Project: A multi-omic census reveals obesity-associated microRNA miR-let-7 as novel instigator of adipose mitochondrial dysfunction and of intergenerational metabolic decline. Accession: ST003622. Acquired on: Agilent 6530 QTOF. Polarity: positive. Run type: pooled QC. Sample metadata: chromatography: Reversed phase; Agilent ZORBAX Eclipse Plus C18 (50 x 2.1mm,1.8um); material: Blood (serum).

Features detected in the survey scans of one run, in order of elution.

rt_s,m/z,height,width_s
271,167.013,1.6e3,14
271,509.221,8.4e2,2
271,432.732,3.9e3,2
271,435.208,2.5e3,2
271,474.253,2.1e3,2
271,931.972,1.2e3,4
271,798.977,8.6e2,3
272,433.240,1.4e3,2
272,479.207,9.8e2,2
272,959.958,8.4e2,9
272,444.243,5.3e3,2
272,539.267,4.8e3,2
272,584.273,3.1e3,2
272,775.382,2.9e3,2
272,232.095,1.5e3,3
273,412.211,1.2e3,2
273,793.184,1.1e3,3
273,926.981,1.1e3,3
273,977.993,5.0e3,2
273,569.312,4.4e3,2
273,976.997,4.3e3,3
273,304.079,1.8e3,3
273,982.486,1.6e3,3
273,470.797,1.5e3,2
273,988.234,9.0e2,2
273,216.138,3.6e3,1
273,982.740,3.1e3,3
273,134.028,1.8e3,2
273,223.989,1.6e3,10
273,990.723,1.4e3,2
273,990.971,1.3e3,3
273,988.482,1.2e3,3
273,792.777,9.2e2,2
273,938.042,8.6e2,3
274,224.040,4.0e3,2
274,780.891,2.6e3,2
274,763.839,1.0e3,2
274,916.217,9.2e2,3
274,990.483,9.0e2,4
274,754.192,4.8e3,2
274,755.190,4.0e3,2
274,904.832,3.7e3,3
274,504.298,2.6e3,2
274,454.743,1.9e3,3
274,190.087,1.1e3,1
274,915.819,1.1e3,3
274,781.702,9.8e2,2
274,142.121,9.2e2,2
274,226.099,4.2e3,2
274,372.221,1.8e3,3
274,171.117,1.8e3,2
274,647.161,1.6e3,2
274,646.737,1.5e3,3
274,374.225,9.7e2,2
274,184.986,9.5e2,7
274,916.014,9.4e2,2
274,959.973,8.3e2,3
275,763.679,1.3e3,1
275,145.044,1.2e3,7
275,302.142,1.0e3,1
275,830.433,2.4e3,2
275,231.122,1.5e3,2
275,175.034,1.4e3,3
275,298.157,1.0e3,3
275,100.157,9.1e2,9
275,239.095,8.5e2,2
275,578.337,4.6e3,2
275,346.186,3.6e3,2
275,583.294,2.6e3,2
275,957.649,1.7e3,2
275,957.840,1.4e3,2
275,183.101,1.3e3,5
275,957.439,1.3e3,2
275,368.171,1.0e3,4
275,518.281,1.0e3,3
275,476.758,9.9e2,2
276,284.207,5.0e3,2
276,316.987,3.8e3,2
276,289.162,3.2e3,2
276,613.339,3.0e3,2
276,179.511,2.0e3,2
276,158.998,1.9e3,3
276,383.111,1.8e3,2
276,402.266,1.7e3,2
276,569.092,1.2e3,2
276,958.048,9.1e2,2
276,116.071,4.4e3,4
276,301.020,4.0e3,2
276,165.091,3.7e3,2
276,204.123,3.7e3,3
276,547.110,3.4e3,2
276,579.049,2.2e3,2
276,77.039,2.1e3,2
276,307.030,1.9e3,3
276,345.155,1.5e3,2
276,305.038,1.3e3,2
276,493.227,1.3e3,2
276,308.146,1.2e3,2
276,333.033,1.1e3,3
276,563.077,9.8e2,1
276,147.075,8.6e2,6
276,488.270,3.0e3,2
276,171.526,1.3e3,2
276,358.011,1.3e3,2
276,227.114,1.1e3,4
277,225.111,5.6e3,2
277,302.175,1.1e3,1
277,733.896,1.9e3,2
277,692.367,1.7e3,1
277,664.335,1.0e3,2
277,172.097,3.6e3,2
277,326.159,3.0e3,2
277,174.114,1.6e3,2
278,136.051,2.0e3,5
278,269.171,1.4e3,2
278,199.095,9.8e2,6
278,319.141,3.0e3,2
278,143.102,1.3e3,1
278,627.319,1.2e3,2
278,194.132,1.1e3,3
278,167.015,1.1e3,4
278,179.993,1.0e3,3
278,652.409,5.4e3,2
278,622.364,3.2e3,2
278,316.212,2.4e3,2
278,145.046,1.1e3,3
278,843.406,1.0e3,2
278,416.250,8.9e2,2
278,283.139,8.3e2,3
279,475.323,1.9e3,2
279,303.178,1.7e3,5
279,952.446,1.6e3,2
279,453.341,1.5e3,2
279,351.122,1.3e3,1
279,336.167,1.1e3,2
279,442.230,8.7e2,2
279,627.975,3.3e3,3
279,123.117,1.6e3,4
279,295.117,1.5e3,3
279,281.193,1.1e3,3
279,130.047,8.7e2,3
279,346.217,8.3e2,3
279,81.071,2.7e3,3
279,449.182,2.0e3,3
279,97.969,1.3e3,8
279,943.449,1.1e3,2
279,361.168,8.9e2,3
279,149.986,8.7e2,6
280,137.132,5.4e3,3
280,304.210,4.3e3,2
280,654.323,1.0e3,2
280,357.153,9.1e2,1
280,76.040,4.1e3,2
280,632.340,1.5e3,3
280,179.991,1.2e3,7
280,531.297,1.0e3,2
280,229.041,4.5e3,8
280,139.963,9.6e2,4
281,1045.543,3.4e3,2
281,696.437,2.7e3,2
281,357.234,2.0e3,2
281,666.380,1.8e3,2
281,359.712,1.6e3,2
281,103.956,9.9e2,27
281,89.008,8.4e2,6
281,251.105,4.0e3,2
281,169.088,2.2e3,2
281,523.274,1.4e3,2
281,389.178,1.2e3,2
281,110.010,1.1e3,5
281,145.042,9.4e2,3
281,384.222,8.7e2,2
281,209.079,1.6e3,3
281,190.031,1.1e3,6
281,154.969,9.7e2,15
282,156.102,3.1e3,2
282,128.108,3.0e3,2
282,614.345,2.7e3,2
282,109.100,1.9e3,5
282,196.094,1.2e3,1
282,353.170,1.2e3,2
282,86.097,1.1e3,3
282,828.397,9.5e2,2
282,216.122,9.3e2,4
282,947.567,3.9e3,2
282,849.378,1.6e3,2
282,167.011,1.2e3,5
282,439.108,8.4e2,2
283,800.850,3.8e3,2
283,417.129,2.6e3,1
283,127.111,2.2e3,5
283,740.458,1.6e3,3
283,330.206,1.5e3,1
283,811.839,1.2e3,2
283,267.993,1.0e3,1
283,204.121,9.9e2,3
283,207.060,1.9e3,9
283,379.248,1.5e3,2
283,190.033,1.2e3,3
283,232.985,1.1e3,3
283,328.115,2.4e3,2
283,861.378,1.1e3,2
284,371.135,3.0e3,3
284,274.180,3.4e3,3
284,309.130,1.3e3,2
284,790.896,1.1e3,2
284,157.086,2.4e3,2
284,270.042,2.0e3,3
285,144.983,2.7e3,29
285,204.124,1.6e3,4
285,315.142,9.7e2,3
285,373.103,3.3e3,2
285,924.013,1.9e3,13
285,401.260,1.6e3,2
285,310.164,1.2e3,4
285,146.980,1.2e3,19
285,195.994,9.7e2,4
285,428.244,9.3e2,2
285,460.171,1.5e3,2
285,461.159,1.4e3,3
285,255.121,1.2e3,2
286,182.190,2.2e3,2
286,930.487,9.5e2,3
286,105.045,1.1e3,3
286,419.310,9.0e2,3
286,77.040,5.5e3,2
286,349.063,4.2e3,3
286,689.080,2.4e3,3
286,377.058,2.2e3,3
286,147.080,2.0e3,3
286,358.269,1.6e3,2
286,801.432,1.5e3,2
286,994.174,1.1e3,2
287,985.212,5.0e3,2
287,995.168,4.8e3,2
287,165.091,4.2e3,2
287,209.118,2.9e3,3
287,330.201,2.5e3,2
287,957.215,2.3e3,2
287,427.137,2.1e3,2
287,125.000,2.0e3,3
287,1017.149,1.9e3,2
287,972.187,1.9e3,1
287,378.020,1.8e3,3
287,941.240,1.6e3,2
287,319.077,1.6e3,2
287,1027.101,1.5e3,3
287,1001.184,1.5e3,2
287,367.032,1.5e3,3
287,1011.137,1.4e3,2
287,402.016,1.4e3,4
287,675.119,1.1e3,3
287,103.053,9.6e2,2
287,359.016,9.0e2,2
287,173.025,4.3e3,3
287,666.101,1.4e3,2
287,420.156,1.4e3,2
287,165.037,1.2e3,3
287,169.028,1.1e3,2
287,745.196,1.0e3,2
287,446.156,9.0e2,2
287,1014.486,4.3e3,2
287,676.993,1.5e3,3
287,182.012,1.0e3,3
287,624.223,9.9e2,2
287,360.017,8.4e2,2
288,395.149,2.4e3,3
288,601.265,1.3e3,2
288,1025.478,1.1e3,2
288,262.121,1.1e3,4
288,1007.193,9.2e2,3
288,679.127,1.8e3,4
288,172.132,1.3e3,2
288,419.316,1.0e3,5
288,146.982,9.5e2,4
288,483.201,9.1e2,2
288,676.195,1.6e3,3
288,1013.550,1.3e3,2
288,675.872,1.1e3,3
289,406.205,4.7e3,3
289,811.036,1.4e3,3
289,1013.306,9.2e2,3
289,281.174,3.8e3,2
289,220.137,3.6e3,2
289,480.964,2.8e3,3
289,959.943,1.5e3,3
289,624.640,1.4e3,2
289,476.974,1.3e3,2
289,810.839,1.2e3,4
289,101.077,1.1e3,3
289,897.941,5.1e3,2
289,635.289,4.0e3,2
289,480.713,2.4e3,3
289,966.431,2.3e3,2
289,963.426,2.1e3,3
289,908.931,1.5e3,3
289,477.143,1.1e3,2
289,476.722,1.1e3,2
289,971.420,9.9e2,2
290,598.962,1.5e3,2
290,76.040,1.2e3,2
290,473.472,1.2e3,2
290,174.113,5.1e3,2
290,337.127,2.6e3,2
290,137.132,2.2e3,2
290,483.138,2.8e3,2
290,439.175,1.8e3,2
290,504.196,1.1e3,2
290,931.597,8.3e2,3
291,209.107,1.0e3,2
291,983.009,5.6e3,2
291,655.662,2.6e3,2
291,994.483,2.4e3,2
291,982.638,1.1e3,3
291,274.181,1.1e3,2
291,208.097,4.1e3,2
291,245.139,3.8e3,2
291,481.243,2.4e3,2
291,818.743,1.9e3,2
291,860.658,1.2e3,2
291,120.081,9.8e2,4
291,263.078,9.7e2,3
292,983.195,5.0e3,3
292,253.119,1.2e3,1
292,251.184,9.9e2,2
292,789.432,8.9e2,1
292,983.628,5.3e3,3
292,983.340,5.1e3,2
292,354.155,5.0e3,2
292,395.147,2.3e3,2
292,860.809,1.2e3,3
292,273.165,9.4e2,4
292,773.912,9.0e2,2
292,116.071,4.1e3,2
292,224.127,2.1e3,2
292,206.084,1.5e3,2
292,965.333,1.4e3,2
292,505.181,1.3e3,2
292,860.919,1.2e3,2
292,938.467,1.2e3,2
292,965.200,1.1e3,2
293,1041.838,1.9e3,2
293,1041.995,1.6e3,2
293,605.365,1.4e3,2
293,646.775,1.3e3,2
293,986.064,1.1e3,3
293,527.165,1.1e3,2
293,395.087,5.0e3,1
293,980.763,4.8e3,2
293,981.466,4.0e3,2
293,461.155,2.9e3,2
293,76.041,2.6e3,2
293,405.042,2.0e3,2
293,1004.048,1.6e3,2
294,723.215,2.2e3,1
294,755.158,2.0e3,3
294,392.252,1.8e3,2
294,739.181,1.4e3,1
294,77.039,1.2e3,2
294,165.092,1.2e3,2
294,755.148,2.1e3,2
294,125.001,9.0e2,3
295,247.109,1.9e3,2
295,143.032,1.3e3,2
295,792.337,9.3e2,2
295,81.070,8.8e2,3
296,375.105,8.5e2,3
297,807.253,1.1e3,2
298,461.153,1.6e3,2
298,893.942,1.4e3,2
298,893.823,1.3e3,2
298,206.082,1.4e3,2
298,1021.500,1.2e3,3
298,968.700,1.1e3,3
298,304.177,2.6e3,2
298,326.157,1.6e3,2
298,968.304,1.1e3,3
298,968.494,8.6e2,3
299,354.157,9.9e2,2
299,855.231,8.7e2,3
300,125.001,2.5e3,2
300,440.114,1.7e3,2
300,843.207,4.7e3,2
300,827.236,3.7e3,2
300,77.039,1.9e3,3
300,225.037,1.6e3,3
300,165.093,1.5e3,3
300,337.162,1.4e3,3
300,437.114,8.3e2,1
300,449.066,3.2e3,3
301,122.057,1.8e3,4
301,169.026,1.1e3,2
301,845.620,1.7e3,3
301,455.086,1.2e3,4
301,867.369,3.0e3,2
301,845.835,2.0e3,3
301,846.028,1.4e3,3
302,122.055,2.7e3,5
302,143.034,2.4e3,11
302,505.181,2.2e3,3
